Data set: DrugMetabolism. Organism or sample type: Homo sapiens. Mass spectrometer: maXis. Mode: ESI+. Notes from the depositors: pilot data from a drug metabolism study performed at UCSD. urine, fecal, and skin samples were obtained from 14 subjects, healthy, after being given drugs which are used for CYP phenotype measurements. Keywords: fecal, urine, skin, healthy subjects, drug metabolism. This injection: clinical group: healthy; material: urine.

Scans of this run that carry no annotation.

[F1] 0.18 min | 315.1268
149.0581	100
150.0592	35
232.9734	11
210.9221	10
150.0374	8
287.9716	8
291.1588	7
275.0022	7
105.0263	6
273.9272	6
296.8856	6
151.0680	6
208.9914	5
280.9435	5

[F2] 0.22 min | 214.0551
214.0547	100
96.9169	22
83.0169	14
170.9479	9
195.0849	6
114.0610	6
90.9711	5
156.0695	5
98.0535	4

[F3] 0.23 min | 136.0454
136.0449	100
136.1014	4
135.0692	3

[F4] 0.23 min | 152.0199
76.0699	100
152.0199	22
88.0349	10
90.9691	5

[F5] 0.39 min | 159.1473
159.1463	100
142.1202	28
86.0913	11
98.0559	5
116.0665	3
125.0051	3
86.0509	2
85.0235	2
116.0312	2
99.0612	2
83.0103	2
101.0587	2

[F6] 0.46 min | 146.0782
86.0553	100
146.0772	17
128.0661	10
87.0414	6
127.0405	5

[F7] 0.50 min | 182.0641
155.0585	100
126.0264	64
166.0506	28
159.9676	26
139.0583	25
140.9458	25
147.0433	24
134.9387	22
167.0452	20
97.9646	18
150.0493	18
160.0264	16
128.1050	15
168.0715	14

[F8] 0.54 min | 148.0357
148.0368	100
97.0056	14
84.0423	7
105.0357	7

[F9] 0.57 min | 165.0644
165.0647	100
124.0460	40
149.0597	23
121.0212	18
132.1588	17
112.0058	16
142.0325	16
139.0195	15
123.0576	12
148.0379	12
159.0101	11

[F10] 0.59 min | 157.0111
138.9973	100
157.0102	47
124.9970	11
94.9996	6
155.0401	6
115.0835	5
121.0219	5
138.0559	5
106.9881	4

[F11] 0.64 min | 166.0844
120.0773	100
166.0840	51
121.0817	5
149.0591	4

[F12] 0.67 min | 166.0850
120.0770	100
166.0841	38
149.0550	8
